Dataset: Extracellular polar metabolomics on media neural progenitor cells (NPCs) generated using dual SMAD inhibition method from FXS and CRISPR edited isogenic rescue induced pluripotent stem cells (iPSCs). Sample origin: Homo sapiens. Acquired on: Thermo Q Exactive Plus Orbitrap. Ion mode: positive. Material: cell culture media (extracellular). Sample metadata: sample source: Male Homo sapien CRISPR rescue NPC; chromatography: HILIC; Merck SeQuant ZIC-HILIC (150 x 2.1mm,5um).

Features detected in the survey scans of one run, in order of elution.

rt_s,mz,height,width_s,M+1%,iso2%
280,175.144,1.5e5,30,-,-
280,140.070,1.2e5,47,-,-
280,237.090,9.7e4,17,-,-
280,143.039,8.5e4,79,-,-
280,182.048,8.3e4,73,-,-
280,196.097,5.4e4,13,-,-
282,110.071,3.0e5,126,-,-
282,99.056,1.8e5,167,-,-
282,116.107,1.8e5,70,-,-
282,136.048,1.4e5,10,-,-
282,218.138,1.2e5,20,-,-
282,214.064,1.0e5,16,-,-
282,115.063,9.2e4,11,-,-
282,239.248,7.1e4,14,-,-
283,200.092,1.0e5,74,-,-
283,100.040,8.5e4,21,-,-
285,283.122,2.7e5,93,-,-
285,165.113,2.2e5,120,-,-
285,310.128,1.5e5,26,-,-
285,267.077,1.3e5,19,-,-
285,275.075,1.2e5,24,-,-
285,190.097,1.1e5,110,-,-
285,257.113,1.1e5,83,-,-
285,245.149,7.9e4,24,-,-
285,215.139,7.2e4,24,-,-
285,208.133,6.9e4,26,-,-
286,180.138,5.4e5,54,-,-
286,345.086,3.3e5,19,-,-
286,141.066,2.2e5,153,-,-
286,236.035,1.7e5,82,-,-
286,169.072,1.5e5,99,-,-
286,333.168,1.4e5,20,-,-
286,220.040,1.2e5,49,-,-
286,175.119,1.0e5,23,-,-
286,71.061,8.6e4,83,-,-
287,120.093,1.9e5,9,-,-
287,255.154,1.7e5,40,-,-
287,166.109,1.6e5,13,-,-
287,298.114,1.5e5,13,-,-
287,546.487,1.3e5,37,-,-
287,490.282,1.1e5,29,-,-
287,248.170,8.9e4,87,-,-
287,207.124,7.5e4,54,-,-
289,167.083,3.5e5,13,-,-
289,119.073,2.2e5,11,-,-
289,121.065,2.1e5,13,-,-
289,270.108,1.8e5,24,-,-
289,152.082,1.7e5,95,-,-
289,93.070,1.5e5,19,-,-
289,280.121,1.1e5,16,-,-
289,353.134,1.1e5,7,-,-
289,261.121,1.1e5,26,-,-
289,200.058,1.0e5,21,-,-
289,128.082,8.9e4,63,-,-
289,325.190,7.1e4,14,-,-
289,206.129,6.8e4,24,-,-
290,86.060,3.8e5,190,-,-
290,268.133,3.2e5,11,-,-
290,518.213,3.0e5,11,41,-
290,244.063,2.7e5,16,-,-
290,207.113,2.4e5,16,-,-
290,192.102,2.4e5,17,-,-
290,232.040,2.1e5,33,-,-
290,244.097,1.7e5,20,-,-
290,155.154,1.7e5,41,-,-
290,229.154,1.5e5,20,-,-
290,77.039,1.4e5,10,-,-
290,117.066,1.1e5,44,-,-
290,127.050,1.1e5,70,-,-
290,165.077,8.4e4,19,-,-
290,94.930,7.2e4,11,-,-
290,346.090,6.4e4,11,-,-
292,121.078,4.6e5,11,-,-
292,105.070,4.5e5,14,-,-
292,148.076,2.0e5,10,-,-
292,102.047,2.0e5,11,-,-
292,369.111,1.8e5,10,-,-
292,188.068,1.8e5,11,-,-
292,212.106,1.4e5,24,-,-
292,394.160,1.2e5,7,-,-
292,138.091,1.2e5,27,-,-
292,182.081,1.1e5,72,-,-
292,540.195,1.1e5,9,-,-
292,89.071,8.3e4,60,-,-
292,169.133,7.0e4,7,-,-
293,274.107,3.1e5,14,-,-
293,131.085,2.6e5,169,-,-
293,117.102,2.5e5,162,-,-
293,313.175,7.3e4,66,-,-
294,230.117,3.0e5,17,-,-
294,316.136,2.9e5,13,-,-
294,228.102,1.4e5,16,-,-
294,154.086,1.3e5,72,-,-
294,195.088,1.2e5,13,-,-
294,268.186,8.5e4,13,-,-
294,128.090,8.3e4,26,-,-
294,203.102,8.3e4,10,-,-
296,172.116,3.4e5,97,-,-
296,185.092,1.7e5,139,-,-
296,122.096,1.7e5,24,-,-
296,178.133,1.4e5,49,-,-
296,164.082,1.0e5,72,-,-
296,194.129,1.0e5,109,-,-
296,397.110,9.5e4,11,-,-
296,170.096,8.6e4,31,-,-
297,158.129,2.8e5,49,-,-
297,124.041,1.1e5,24,-,-
297,156.077,1.0e5,96,-,-
297,147.055,8.9e4,64,-,-
297,405.199,7.3e4,9,-,-
299,70.066,2.7e5,105,-,-
299,155.081,2.4e5,122,-,-
299,119.118,1.1e5,83,-,-
299,170.064,9.2e4,17,-,-
299,161.071,6.5e4,21,-,-
300,106.106,2.6e5,27,-,-
300,118.091,1.5e5,26,-,-
300,178.086,1.3e5,40,-,-
300,184.108,1.3e5,87,-,-
300,275.103,1.1e5,14,-,-
300,87.056,1.0e5,23,-,-
300,247.057,8.3e4,21,-,-
300,139.988,6.2e4,16,-,-
302,253.121,5.3e5,19,-,-
302,162.112,3.6e5,30,-,-
302,89.108,2.6e5,50,-,-
302,133.097,1.8e5,90,-,-
302,136.076,1.2e5,49,-,-
302,180.113,1.2e5,122,-,-
302,222.112,1.1e5,16,-,-
302,103.123,8.7e4,24,-,-
302,148.116,8.7e4,13,-,-
302,227.175,8.5e4,13,-,-
302,209.102,7.5e4,21,-,-
302,368.424,7.4e4,20,-,-
302,206.103,6.9e4,17,-,-
302,379.136,6.7e4,9,-,-
302,177.066,6.4e4,14,-,-
305,139.018,3.8e5,34,-,-
305,146.165,3.1e5,27,-,-
305,122.071,2.2e5,140,-,-
305,416.373,1.8e5,13,-,-
305,428.275,1.5e5,41,-,-
305,278.247,1.3e5,123,-,-
305,118.092,6.0e4,16,-,-
306,130.123,3.8e5,115,-,-
306,154.097,1.6e5,127,-,-
306,182.129,1.5e5,76,-,-
306,168.113,1.4e5,105,-,-
306,119.084,9.9e4,150,-,-
306,161.096,8.1e4,20,-,-
306,165.066,7.9e4,14,-,-
306,227.102,7.2e4,16,-,-
306,257.149,6.0e4,13,-,-
306,342.212,5.5e4,11,-,-
307,109.076,2.9e5,179,-,-
307,110.060,2.8e5,179,-,-
307,195.113,2.4e5,76,-,-
307,142.097,1.9e5,47,-,-
307,117.139,1.7e5,16,-,-
307,163.098,1.6e5,96,-,-
307,266.053,1.5e5,14,-,-
307,209.092,1.3e5,40,-,-
307,193.154,1.2e5,69,-,-
307,182.165,1.1e5,26,-,-
307,190.126,9.2e4,26,-,-
307,182.104,8.9e4,14,-,-
307,134.071,8.5e4,13,-,-
307,230.150,7.6e4,23,-,-
307,184.144,7.4e4,21,-,-
307,87.044,7.4e4,14,-,-
309,169.097,3.2e5,123,-,-
309,164.067,3.2e5,34,-,-
309,125.107,1.8e5,97,-,-
309,250.079,1.6e5,14,-,-
309,211.107,1.4e5,140,-,-
309,163.086,1.3e5,136,-,-
309,223.165,1.3e5,27,-,-
309,228.097,1.2e5,17,-,-
309,128.953,1.2e5,13,-,-
309,175.001,9.7e4,21,-,-
309,183.076,8.5e4,29,-,-
309,166.134,7.9e4,13,-,-
309,177.138,6.0e4,17,-,-
309,239.248,5.7e4,7,-,-
310,100.112,4.9e5,172,-,-
310,253.085,2.9e5,16,-,-
310,85.076,2.8e5,166,-,-
310,120.102,2.1e5,16,-,-
310,140.070,1.3e5,21,-,-
310,141.051,1.2e5,31,-,-
310,151.098,1.2e5,21,-,-
310,149.082,9.9e4,27,-,-
310,126.091,8.6e4,96,-,-
310,546.488,7.9e4,10,-,-
310,203.102,7.3e4,6,-,-
310,225.123,6.3e4,21,-,-
312,96.081,2.9e5,66,-,-
312,114.103,2.4e5,62,-,-
312,208.144,2.4e5,153,-,-
312,136.087,2.0e5,122,-,-
312,137.082,1.8e5,99,-,-
312,284.196,1.3e5,46,-,-
312,150.103,1.2e5,145,-,-
312,162.076,8.4e4,90,-,-
312,161.128,8.3e4,23,-,-
312,176.875,7.5e4,14,-,-
313,102.092,2.9e5,96,-,-
313,159.076,1.2e5,76,-,-
313,178.072,1.1e5,159,-,-
313,160.062,1.0e5,20,-,-
313,208.108,9.2e4,86,-,-
313,217.118,7.8e4,23,-,-
313,116.143,7.2e4,19,-,-
313,138.091,6.8e4,6,-,-
313,130.106,6.0e4,10,-,-
315,132.096,2.6e5,10,-,-
315,176.066,2.5e5,10,-,-
315,144.113,2.4e5,16,-,-
315,121.076,9.6e4,90,-,-
315,175.097,9.1e4,24,-,-
315,175.086,7.1e4,19,-,-
315,236.072,5.5e4,7,-,-
316,115.123,5.0e5,69,-,-
316,203.175,3.1e5,47,-,-
316,255.046,2.0e5,17,-,-
316,236.124,1.9e5,13,-,-
316,129.139,1.9e5,24,-,-
316,326.192,1.8e5,9,-,-
316,132.091,1.6e5,7,-,-
316,416.260,1.5e5,6,-,-
316,184.181,1.4e5,44,-,-
316,142.086,1.3e5,166,-,-
316,192.113,1.3e5,47,-,-
316,149.128,1.2e5,50,-,-
316,316.189,1.1e5,41,-,-
316,333.168,1.1e5,11,-,-
316,514.311,1.0e5,6,-,-
316,258.108,1.0e5,9,-,-
316,212.139,1.0e5,39,-,-
316,157.170,8.9e4,9,-,-
316,358.207,8.7e4,16,-,-
316,164.118,8.2e4,31,-,-
316,195.088,7.2e4,9,-,-
316,228.134,5.5e4,14,-,-
317,143.081,3.0e5,165,-,-
317,222.116,2.9e5,11,-,-
317,126.066,2.7e5,17,-,-
317,128.118,2.4e5,49,-,-
317,231.134,2.1e5,77,-,-
317,210.079,2.1e5,13,-,-
317,167.092,2.0e5,26,-,-
317,156.113,1.8e5,67,-,-
317,158.117,1.6e5,13,-,-
317,118.082,1.6e5,21,-,-
317,200.164,1.6e5,11,-,-
317,198.123,1.5e5,46,-,-
317,177.102,1.3e5,67,-,-
317,73.085,1.1e5,36,-,-
317,206.128,1.0e5,11,-,-
317,168.149,9.8e4,26,-,-
317,313.175,9.5e4,16,-,-
317,158.040,9.4e4,40,-,-
317,142.134,7.4e4,33,-,-
317,252.101,7.2e4,9,-,-
317,175.108,6.8e4,13,-,-
317,265.111,6.0e4,24,-,-
319,263.083,3.1e5,11,-,-
319,133.099,3.1e5,11,-,-
319,283.069,2.5e5,7,-,-
319,472.176,2.2e5,6,-,-
320,173.128,5.0e5,13,-,-
320,98.097,2.1e5,56,-,-
320,225.131,1.9e5,77,-,-
320,370.233,1.7e5,11,-,-
322,144.102,4.8e5,20,-,-
322,152.118,2.7e5,71,-,-
322,153.102,2.0e5,149,-,-
322,151.086,1.9e5,92,-,-
322,197.128,1.8e5,36,-,-
322,170.129,1.6e5,72,-,-
322,210.196,1.4e5,46,-,-
322,192.138,9.7e4,26,-,-
323,315.017,4.2e5,7,-,-
323,186.123,3.8e5,149,-,-
323,201.123,3.7e5,100,-,-
323,533.124,3.2e5,8,-,-
323,213.123,2.7e5,83,-,-
324,726.286,4.1e5,6,-,-
324,158.096,2.1e5,193,-,-
326,235.074,5.1e5,8,-,-
336,105.933,5.0e5,13,-,-
336,79.589,4.6e5,14,-,-
337,70.065,3.8e5,23,-,-
339,237.091,5.6e5,27,-,-
340,74.060,3.5e5,23,-,-
346,118.089,4.1e5,11,-,-
348,87.027,3.0e5,10,-,-
350,146.060,4.8e5,14,-,-
350,280.138,4.7e5,18,-,-
350,148.097,3.0e5,7,-,-
350,151.057,1.9e5,10,-,-
351,451.196,3.0e5,16,-,-
353,164.092,3.1e5,17,-,-
353,118.065,3.0e5,13,-,-
353,977.381,2.8e5,8,-,-
353,88.022,1.7e5,19,-,-
354,262.128,4.5e5,16,-,-
354,533.124,4.3e5,10,-,-
354,382.211,3.5e5,13,-,-
354,159.092,2.9e5,14,-,-
354,144.081,2.7e5,11,-,-
354,734.776,1.7e5,6,-,-
355,180.999,5.4e5,13,-,-
355,108.978,3.7e5,14,-,-
355,396.227,2.9e5,11,-,-
355,120.081,1.9e5,63,-,-
355,124.041,1.8e5,7,-,-
355,500.174,1.5e5,9,-,-
355,535.120,1.2e5,9,-,-
355,112.095,8.9e4,41,-,-
357,759.266,2.4e5,9,-,-
357,299.174,1.8e5,10,-,-
357,352.164,1.7e5,11,-,-
357,374.160,1.7e5,24,-,-
357,118.090,1.6e5,16,-,-
357,497.235,1.1e5,29,-,-
358,247.166,4.7e5,101,16,-
358,206.025,4.6e5,33,-,-
358,235.074,4.1e5,10,-,-
358,315.017,4.0e5,20,-,-
358,157.133,3.9e5,86,-,-
358,299.043,3.6e5,16,-,-
358,113.071,3.4e5,101,-,-
358,173.128,2.9e5,26,-,-
358,208.144,2.8e5,99,-,-
358,156.113,2.6e5,41,-,-
358,710.273,2.5e5,9,-,-
358,409.211,2.3e5,11,-,-
358,236.082,2.3e5,9,-,-
358,183.092,2.2e5,19,-,-
358,775.237,2.1e5,7,-,-
358,134.117,2.0e5,16,-,-
358,537.142,2.0e5,11,-,-
358,126.066,1.8e5,9,-,-
358,167.093,1.8e5,6,-,-
358,197.092,1.6e5,7,-,-
358,191.081,1.4e5,13,-,-
358,202.108,1.1e5,69,-,-
358,111.044,9.8e4,30,-,-
358,317.015,9.3e4,11,-,-
358,233.035,8.3e4,14,-,-
360,472.176,3.2e5,14,-,-
360,138.055,2.1e5,23,-,-
360,302.114,2.0e5,16,-,-
360,255.101,1.4e5,43,-,-
360,189.113,7.6e4,41,-,-
361,91.054,1.7e5,9,-,-
361,472.161,1.2e5,17,-,-
361,482.191,1.1e5,11,-,-
361,504.173,9.6e4,9,-,-
361,453.209,7.5e4,29,-,-
361,207.087,6.5e4,11,-,-
363,76.076,1.8e5,140,-,-
363,232.040,1.6e5,27,-,-
363,116.143,1.1e5,49,-,-
363,121.040,1.0e5,9,-,-
363,143.040,8.3e4,41,-,-
364,521.170,1.3e5,17,-,-
364,112.076,9.0e4,33,-,-
364,178.072,8.6e4,17,-,-
364,140.126,7.7e4,34,-,-
364,280.186,7.1e4,13,-,-
364,116.127,7.0e4,26,-,-
365,283.069,3.1e5,27,-,-
365,195.122,2.3e5,106,-,-
365,123.092,2.0e5,81,-,-
365,244.092,1.6e5,17,-,-
365,169.076,1.4e5,37,-,-
365,266.074,1.2e5,11,-,-
365,128.143,1.0e5,33,-,-
365,270.109,8.7e4,26,-,-
367,186.124,4.9e5,106,-,-
367,122.071,1.6e5,51,-,-
367,91.054,1.5e5,7,-,-
367,199.086,1.2e5,39,-,-
367,108.068,1.2e5,43,-,-
367,166.064,9.2e4,20,-,-
367,282.048,6.6e4,7,-,-
367,284.125,5.6e4,14,-,-
368,277.104,8.5e4,20,-,-
368,432.280,8.1e4,17,-,-
370,355.368,5.5e4,11,-,-
373,282.119,4.2e5,17,-,-
373,261.144,9.1e4,29,-,-
373,164.082,6.5e4,23,-,-
374,261.030,1.7e5,54,-,-
374,236.149,1.1e5,14,-,-
374,96.064,9.7e4,30,-,-
374,321.131,9.1e4,23,-,-
